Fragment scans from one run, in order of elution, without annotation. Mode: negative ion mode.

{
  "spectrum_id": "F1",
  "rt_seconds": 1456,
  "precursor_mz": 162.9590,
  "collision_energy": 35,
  "mass_to_charge": [56.995, 122.966, 140.977, 162.959],
  "height": [100.00, 61.91, 38.67, 15.08]
}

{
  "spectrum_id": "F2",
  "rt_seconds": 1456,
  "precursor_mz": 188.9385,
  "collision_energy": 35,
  "mass_to_charge": [56.995, 59.984, 162.959, 188.939],
  "height": [96.92, 16.80, 7.18, 100.00]
}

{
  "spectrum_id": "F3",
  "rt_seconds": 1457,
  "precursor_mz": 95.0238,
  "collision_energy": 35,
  "mass_to_charge": [50.002, 67.029, 68.013, 76.969, 78.918, 95.024],
  "height": [5.36, 7.81, 42.21, 100.00, 9.63, 55.91]
}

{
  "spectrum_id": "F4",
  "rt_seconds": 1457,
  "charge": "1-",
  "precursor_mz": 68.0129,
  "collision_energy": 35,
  "mass_to_charge": [50.002, 65.997, 68.013],
  "height": [36.89, 2.53, 100.00]
}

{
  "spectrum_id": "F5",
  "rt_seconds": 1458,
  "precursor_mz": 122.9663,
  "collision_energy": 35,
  "mass_to_charge": [56.995, 59.984, 65.013, 81.044, 122.966],
  "height": [100.00, 29.49, 5.26, 7.59, 5.78]
}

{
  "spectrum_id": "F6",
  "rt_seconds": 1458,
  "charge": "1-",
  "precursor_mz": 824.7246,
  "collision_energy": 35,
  "mass_to_charge": [188.938, 214.015, 214.028, 294.903, 302.038, 400.867, 506.832, 612.796, 718.762, 824.725],
  "height": [8.72, 16.91, 16.24, 7.10, 4.36, 100.00, 27.10, 37.84, 11.38, 91.50]
}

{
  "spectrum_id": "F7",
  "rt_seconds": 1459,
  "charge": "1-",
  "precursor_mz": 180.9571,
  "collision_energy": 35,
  "mass_to_charge": [74.993, 140.964, 158.975, 180.957],
  "height": [100.00, 48.10, 15.45, 4.21]
}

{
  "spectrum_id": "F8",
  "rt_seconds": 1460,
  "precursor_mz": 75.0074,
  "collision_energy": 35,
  "mass_to_charge": [57.992, 59.966, 72.992, 75.007],
  "height": [5.21, 1.28, 6.53, 100.00]
}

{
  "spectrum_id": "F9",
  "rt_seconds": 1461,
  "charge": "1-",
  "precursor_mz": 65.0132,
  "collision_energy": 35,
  "mass_to_charge": [64.005, 65.013],
  "height": [4.28, 100.00]
}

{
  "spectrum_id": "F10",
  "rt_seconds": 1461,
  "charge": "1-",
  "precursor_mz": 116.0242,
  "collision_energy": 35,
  "mass_to_charge": [58.029, 65.013, 71.982, 74.024, 89.013, 90.008, 116.024],
  "height": [5.40, 29.49, 6.52, 13.60, 91.16, 12.06, 100.00]
}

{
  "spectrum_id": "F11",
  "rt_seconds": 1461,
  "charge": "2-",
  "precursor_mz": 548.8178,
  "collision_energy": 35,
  "mass_to_charge": [188.939, 206.949, 246.930, 294.903, 296.908, 312.914, 314.919, 352.894, 378.874, 400.868, 402.872, 458.859, 482.845, 484.838, 495.835, 506.832, 508.836, 526.828, 535.827, 548.818, 564.823, 612.796],
  "height": [9.93, 4.20, 3.69, 11.52, 5.24, 6.26, 2.44, 2.70, 3.09, 36.23, 33.33, 4.74, 6.40, 3.04, 5.80, 16.33, 34.30, 5.77, 8.06, 100.00, 4.10, 3.87]
}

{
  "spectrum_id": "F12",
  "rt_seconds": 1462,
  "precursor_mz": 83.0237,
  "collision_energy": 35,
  "mass_to_charge": [65.013, 65.997, 68.000, 83.024],
  "height": [4.54, 1.18, 2.14, 100.00]
}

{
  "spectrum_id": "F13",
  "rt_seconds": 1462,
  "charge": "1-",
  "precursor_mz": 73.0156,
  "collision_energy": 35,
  "mass_to_charge": [50.523, 50.656, 57.992, 61.172, 62.388, 66.211, 67.623, 67.727, 70.597, 73.016],
  "height": [2.86, 2.44, 12.93, 2.44, 2.53, 2.69, 2.46, 2.87, 3.16, 100.00]
}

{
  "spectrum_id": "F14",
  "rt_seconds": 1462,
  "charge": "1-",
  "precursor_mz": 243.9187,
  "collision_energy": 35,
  "mass_to_charge": [56.995, 162.959, 188.939, 206.949, 243.919],
  "height": [21.94, 7.31, 100.00, 50.68, 7.12]
}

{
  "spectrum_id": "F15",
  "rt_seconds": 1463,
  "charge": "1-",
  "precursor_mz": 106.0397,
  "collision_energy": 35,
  "mass_to_charge": [64.018, 65.013, 65.997, 74.046, 79.029, 106.040],
  "height": [10.99, 14.36, 2.69, 0.59, 1.45, 100.00]
}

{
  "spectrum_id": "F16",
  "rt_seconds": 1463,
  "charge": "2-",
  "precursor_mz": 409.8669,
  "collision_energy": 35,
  "mass_to_charge": [74.993, 140.965, 188.939, 206.937, 206.949, 216.201, 224.947, 246.930, 294.903, 312.916, 352.894, 356.905, 378.873, 389.870, 390.371, 396.884, 398.876, 400.868, 409.867, 418.866, 506.832, 612.795],
  "height": [26.98, 10.10, 30.79, 5.01, 13.98, 6.07, 5.17, 35.82, 22.31, 9.70, 15.80, 5.03, 26.44, 80.62, 7.94, 6.22, 6.79, 77.39, 100.00, 18.30, 6.03, 4.90]
}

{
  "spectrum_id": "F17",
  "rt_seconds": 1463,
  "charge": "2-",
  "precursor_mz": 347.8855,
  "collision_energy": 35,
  "mass_to_charge": [56.995, 162.959, 188.939, 206.949, 294.903, 312.914, 347.886, 356.904, 400.868, 506.832],
  "height": [13.45, 6.05, 100.00, 35.89, 70.12, 34.79, 16.88, 4.57, 79.00, 11.66]
}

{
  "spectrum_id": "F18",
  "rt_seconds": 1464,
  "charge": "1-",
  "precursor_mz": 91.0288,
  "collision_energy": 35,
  "mass_to_charge": [50.002, 64.018, 65.013, 74.990, 91.029],
  "height": [22.89, 4.03, 2.20, 5.24, 100.00]
}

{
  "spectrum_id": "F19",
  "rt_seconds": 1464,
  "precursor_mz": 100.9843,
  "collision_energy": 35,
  "mass_to_charge": [56.869, 56.995, 60.992, 64.986, 70.451, 70.498, 71.852, 80.679],
  "height": [5.06, 100.00, 44.78, 4.65, 4.88, 5.97, 4.78, 5.66]
}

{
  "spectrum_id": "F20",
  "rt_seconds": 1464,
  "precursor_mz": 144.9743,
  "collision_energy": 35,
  "mass_to_charge": [55.958, 55.960, 56.995, 60.992, 67.045, 77.986, 100.984, 111.878, 118.040],
  "height": [5.08, 6.09, 100.00, 10.78, 4.20, 5.15, 9.82, 5.36, 13.93]
}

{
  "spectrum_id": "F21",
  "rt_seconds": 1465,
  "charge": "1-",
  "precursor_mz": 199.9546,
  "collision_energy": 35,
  "mass_to_charge": [65.013, 80.916, 91.029, 93.990, 94.992, 106.040, 120.971, 130.040, 146.035, 158.035, 173.046],
  "height": [9.03, 14.04, 4.06, 100.00, 11.24, 5.61, 5.95, 5.16, 10.03, 4.93, 16.67]
}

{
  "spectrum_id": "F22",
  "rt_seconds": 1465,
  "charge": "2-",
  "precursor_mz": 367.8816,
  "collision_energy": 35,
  "mass_to_charge": [56.995, 162.959, 188.939, 206.949, 228.931, 294.903, 312.914, 334.896, 347.886, 367.882, 400.868, 506.832],
  "height": [6.69, 5.65, 87.16, 35.72, 12.11, 71.53, 35.79, 37.40, 31.10, 7.31, 100.00, 13.26]
}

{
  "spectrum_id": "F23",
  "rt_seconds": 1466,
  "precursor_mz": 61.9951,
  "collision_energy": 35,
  "mass_to_charge": [60.992, 61.987, 61.995],
  "height": [1.61, 94.14, 100.00]
}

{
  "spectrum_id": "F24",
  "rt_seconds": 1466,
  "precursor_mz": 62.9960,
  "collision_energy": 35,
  "mass_to_charge": [59.970, 62.996],
  "height": [0.59, 100.00]
}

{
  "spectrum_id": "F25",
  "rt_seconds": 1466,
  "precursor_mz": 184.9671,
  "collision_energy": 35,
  "mass_to_charge": [59.026, 76.886, 78.911, 88.980, 144.999],
  "height": [96.09, 75.98, 88.62, 89.45, 100.00]
}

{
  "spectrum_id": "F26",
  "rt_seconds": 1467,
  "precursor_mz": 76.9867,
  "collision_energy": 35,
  "mass_to_charge": [59.984, 76.987],
  "height": [100.00, 5.20]
}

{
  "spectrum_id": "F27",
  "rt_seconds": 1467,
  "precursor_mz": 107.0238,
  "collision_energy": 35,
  "mass_to_charge": [64.005, 65.013, 65.997, 66.009, 107.024],
  "height": [11.34, 100.00, 36.36, 6.33, 21.30]
}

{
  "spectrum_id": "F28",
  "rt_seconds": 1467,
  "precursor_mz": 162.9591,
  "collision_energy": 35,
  "mass_to_charge": [56.995, 122.966, 140.977, 162.959],
  "height": [100.00, 64.45, 38.79, 16.61]
}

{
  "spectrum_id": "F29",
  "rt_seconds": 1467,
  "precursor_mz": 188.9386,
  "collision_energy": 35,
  "mass_to_charge": [56.995, 59.984, 162.959, 188.939],
  "height": [81.45, 12.90, 5.32, 100.00]
}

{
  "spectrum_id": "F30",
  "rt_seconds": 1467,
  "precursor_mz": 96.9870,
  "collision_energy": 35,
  "mass_to_charge": [56.995, 80.916],
  "height": [100.00, 5.15]
}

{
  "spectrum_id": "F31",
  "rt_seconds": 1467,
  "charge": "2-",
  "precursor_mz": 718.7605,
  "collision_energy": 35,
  "mass_to_charge": [188.939, 294.903, 312.914, 400.868, 506.832, 559.814, 612.796, 665.779, 718.761, 824.726, 930.691],
  "height": [4.01, 4.35, 2.53, 42.65, 21.62, 3.86, 43.41, 10.06, 100.00, 3.14, 2.28]
}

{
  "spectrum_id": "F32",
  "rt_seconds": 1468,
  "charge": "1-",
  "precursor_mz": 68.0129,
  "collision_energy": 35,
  "mass_to_charge": [50.002, 65.997, 68.013],
  "height": [36.28, 3.38, 100.00]
}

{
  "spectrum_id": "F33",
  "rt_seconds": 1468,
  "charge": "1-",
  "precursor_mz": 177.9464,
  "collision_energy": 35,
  "mass_to_charge": [71.982, 151.050],
  "height": [100.00, 6.02]
}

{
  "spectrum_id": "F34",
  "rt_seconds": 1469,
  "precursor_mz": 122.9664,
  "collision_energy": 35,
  "mass_to_charge": [56.995, 59.984, 65.013, 81.044, 122.966],
  "height": [100.00, 40.36, 4.18, 7.75, 11.01]
}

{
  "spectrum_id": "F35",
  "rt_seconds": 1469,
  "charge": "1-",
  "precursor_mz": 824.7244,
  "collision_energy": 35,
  "mass_to_charge": [188.938, 206.949, 294.904, 312.914, 400.867, 506.832, 612.796, 718.761, 824.725],
  "height": [9.73, 4.70, 10.53, 6.24, 100.00, 21.81, 40.21, 8.34, 92.97]
}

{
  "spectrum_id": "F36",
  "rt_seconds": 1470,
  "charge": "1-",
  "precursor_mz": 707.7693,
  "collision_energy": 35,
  "mass_to_charge": [56.994, 59.984, 68.986, 173.823, 188.939, 206.949, 214.013, 214.026, 294.903, 312.915, 400.867, 471.125, 506.831, 521.208, 559.814, 612.794, 652.786, 665.779, 685.776, 707.764],
  "height": [12.43, 6.27, 4.01, 4.39, 51.37, 24.66, 9.30, 56.01, 19.35, 12.95, 45.48, 4.84, 13.00, 4.62, 9.03, 25.32, 5.21, 100.00, 35.57, 40.87]
}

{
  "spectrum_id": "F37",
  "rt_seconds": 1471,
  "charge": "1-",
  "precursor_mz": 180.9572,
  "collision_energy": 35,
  "mass_to_charge": [56.995, 74.993, 140.965, 158.975, 180.957],
  "height": [4.20, 100.00, 45.14, 15.93, 4.28]
}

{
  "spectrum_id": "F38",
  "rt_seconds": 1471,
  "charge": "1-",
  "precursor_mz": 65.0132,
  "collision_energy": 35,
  "mass_to_charge": [64.005, 65.013],
  "height": [3.74, 100.00]
}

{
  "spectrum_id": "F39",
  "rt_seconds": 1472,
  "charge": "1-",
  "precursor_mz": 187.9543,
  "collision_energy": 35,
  "mass_to_charge": [56.995, 59.984, 60.987, 65.013, 65.997, 68.013, 82.040, 84.989, 91.029, 106.040, 107.024, 120.055, 121.039, 122.035, 136.039, 136.050, 148.051, 149.035, 149.977, 162.959, 163.050, 163.062],
  "height": [100.00, 7.98, 7.06, 6.98, 9.31, 5.08, 6.41, 11.40, 5.19, 4.84, 6.09, 6.85, 4.10, 5.23, 4.05, 4.31, 10.54, 7.16, 10.78, 4.60, 13.55, 10.27]
}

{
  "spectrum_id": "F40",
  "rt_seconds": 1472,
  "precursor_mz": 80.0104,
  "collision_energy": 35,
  "mass_to_charge": [50.895, 58.011, 61.969, 63.961],
  "height": [66.89, 58.11, 100.00, 67.41]
}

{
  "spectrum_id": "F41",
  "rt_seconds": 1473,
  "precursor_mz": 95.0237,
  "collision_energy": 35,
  "mass_to_charge": [50.002, 67.029, 68.013, 76.969, 78.918, 95.024],
  "height": [6.81, 7.67, 40.75, 100.00, 8.54, 57.23]
}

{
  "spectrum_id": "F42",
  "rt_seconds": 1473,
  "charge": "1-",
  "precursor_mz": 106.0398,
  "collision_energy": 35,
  "mass_to_charge": [64.018, 65.013, 65.997, 79.029, 87.916, 106.040],
  "height": [10.19, 14.26, 3.01, 1.50, 0.59, 100.00]
}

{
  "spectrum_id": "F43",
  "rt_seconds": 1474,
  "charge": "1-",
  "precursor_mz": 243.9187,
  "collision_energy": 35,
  "mass_to_charge": [56.995, 162.959, 188.939, 206.949, 243.919],
  "height": [21.61, 7.12, 100.00, 53.96, 8.22]
}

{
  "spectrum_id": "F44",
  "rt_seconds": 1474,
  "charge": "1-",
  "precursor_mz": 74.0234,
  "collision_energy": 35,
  "mass_to_charge": [57.992, 59.984, 74.023],
  "height": [96.44, 8.15, 100.00]
}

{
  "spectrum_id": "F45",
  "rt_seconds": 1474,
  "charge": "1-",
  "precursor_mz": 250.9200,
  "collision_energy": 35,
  "mass_to_charge": [65.013, 74.993, 75.993, 140.964, 188.939, 206.949, 217.884, 246.930],
  "height": [9.81, 100.00, 8.26, 6.68, 35.69, 14.25, 4.70, 11.52]
}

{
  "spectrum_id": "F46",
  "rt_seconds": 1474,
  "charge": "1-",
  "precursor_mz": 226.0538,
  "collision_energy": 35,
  "mass_to_charge": [57.033, 63.961, 92.049, 141.001, 156.012, 172.051, 199.062, 226.054],
  "height": [71.97, 4.27, 8.15, 37.65, 100.00, 4.89, 8.23, 68.16]
}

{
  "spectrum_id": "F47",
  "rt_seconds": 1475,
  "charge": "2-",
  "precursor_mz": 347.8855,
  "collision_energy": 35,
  "mass_to_charge": [56.995, 162.959, 188.939, 206.950, 294.904, 312.914, 347.886, 356.904, 400.868, 506.833],
  "height": [12.22, 5.01, 100.00, 38.18, 76.56, 35.42, 16.74, 4.16, 87.99, 11.70]
}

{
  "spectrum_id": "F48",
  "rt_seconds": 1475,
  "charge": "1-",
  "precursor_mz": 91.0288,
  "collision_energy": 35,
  "mass_to_charge": [50.002, 64.018, 65.013, 74.989, 91.029],
  "height": [24.93, 4.82, 2.82, 4.81, 100.00]
}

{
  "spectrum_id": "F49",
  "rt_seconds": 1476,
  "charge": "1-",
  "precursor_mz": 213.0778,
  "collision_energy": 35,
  "mass_to_charge": [63.961, 64.969, 65.968, 66.965, 92.049, 93.053, 136.043, 137.047, 141.001, 142.004, 147.100, 148.112, 149.116, 156.012, 157.015, 213.078],
  "height": [10.41, 20.67, 1.35, 0.83, 3.44, 3.51, 2.77, 1.50, 3.85, 4.88, 8.47, 1.27, 11.94, 1.51, 2.13, 100.00]
}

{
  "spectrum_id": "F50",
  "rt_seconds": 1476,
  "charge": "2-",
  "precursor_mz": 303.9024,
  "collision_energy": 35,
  "mass_to_charge": [74.993, 75.993, 140.964, 158.975, 180.957, 188.939, 206.937, 206.949, 224.947, 246.930, 294.903, 312.915, 356.904, 378.872, 400.867, 506.832],
  "height": [95.70, 6.01, 31.03, 8.97, 22.30, 38.92, 30.20, 18.76, 35.55, 9.28, 27.54, 17.09, 7.45, 4.86, 100.00, 12.25]
}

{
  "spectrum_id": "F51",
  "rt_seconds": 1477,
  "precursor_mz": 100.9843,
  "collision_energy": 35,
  "mass_to_charge": [56.995, 58.029, 60.992, 61.990, 67.006, 68.887, 71.041, 72.008, 85.938],
  "height": [100.00, 7.10, 50.44, 5.04, 6.45, 5.38, 5.78, 5.25, 6.29]
}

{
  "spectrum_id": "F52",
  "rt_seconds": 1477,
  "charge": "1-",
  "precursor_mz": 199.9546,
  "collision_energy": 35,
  "mass_to_charge": [65.013, 65.997, 80.916, 93.990, 94.992, 130.040, 146.035, 158.035, 173.046],
  "height": [7.84, 4.02, 12.61, 100.00, 8.21, 5.68, 7.93, 4.90, 15.01]
}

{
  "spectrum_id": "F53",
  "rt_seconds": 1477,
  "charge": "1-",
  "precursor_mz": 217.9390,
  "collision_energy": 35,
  "mass_to_charge": [56.995, 65.013, 65.997, 71.982, 72.008, 95.024, 121.040, 122.966, 134.035, 135.019, 140.977, 148.051, 162.959, 164.046, 166.957, 177.946, 184.967, 188.939, 191.057, 206.949],
  "height": [34.45, 4.15, 7.79, 81.79, 17.08, 4.30, 4.08, 27.47, 6.20, 4.54, 16.10, 6.92, 100.00, 5.01, 7.95, 89.55, 5.40, 73.39, 8.26, 31.25]
}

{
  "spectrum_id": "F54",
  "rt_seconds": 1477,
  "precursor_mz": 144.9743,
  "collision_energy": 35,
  "mass_to_charge": [56.995, 60.992, 76.067, 100.984, 102.004, 118.040, 134.943],
  "height": [100.00, 12.62, 4.62, 11.05, 4.11, 12.49, 4.21]
}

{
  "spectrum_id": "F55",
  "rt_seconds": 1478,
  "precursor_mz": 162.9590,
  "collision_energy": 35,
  "mass_to_charge": [56.995, 122.966, 140.977, 162.959],
  "height": [100.00, 62.01, 36.79, 17.76]
}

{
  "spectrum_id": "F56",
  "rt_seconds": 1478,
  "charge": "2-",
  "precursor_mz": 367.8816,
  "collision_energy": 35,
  "mass_to_charge": [56.995, 162.959, 188.939, 206.949, 214.903, 228.931, 294.903, 312.914, 334.896, 347.886, 367.882, 400.867, 506.832],
  "height": [5.45, 4.01, 81.74, 30.96, 4.51, 13.24, 65.67, 33.23, 42.75, 36.84, 7.87, 100.00, 14.03]
}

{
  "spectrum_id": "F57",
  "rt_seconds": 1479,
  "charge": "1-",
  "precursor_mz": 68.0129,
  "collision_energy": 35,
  "mass_to_charge": [50.002, 65.997, 68.013],
  "height": [35.79, 2.44, 100.00]
}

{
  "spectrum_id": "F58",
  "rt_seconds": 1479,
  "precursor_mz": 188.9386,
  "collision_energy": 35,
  "mass_to_charge": [56.995, 59.984, 162.959, 188.939],
  "height": [95.31, 17.94, 6.88, 100.00]
}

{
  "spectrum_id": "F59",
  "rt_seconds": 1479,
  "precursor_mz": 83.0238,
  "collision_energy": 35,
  "mass_to_charge": [58.047, 65.013, 65.997, 68.000, 83.024],
  "height": [0.55, 4.33, 1.94, 2.85, 100.00]
}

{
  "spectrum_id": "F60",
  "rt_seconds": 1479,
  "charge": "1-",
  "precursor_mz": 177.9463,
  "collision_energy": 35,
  "mass_to_charge": [65.997, 71.982, 151.050],
  "height": [4.17, 100.00, 5.51]
}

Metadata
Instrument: Q Exactive
Sample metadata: method: HILIC negative mode DDA; latitude and longitude as deposited: 48.15 N, 123.01 W; dose: 90 nM; time: 6 hours; treatment: 13C7,15N-labelled homarine; material: marine particulate matter on filter; setting: Puget Sound seawater, 8 m depth, summer
Project: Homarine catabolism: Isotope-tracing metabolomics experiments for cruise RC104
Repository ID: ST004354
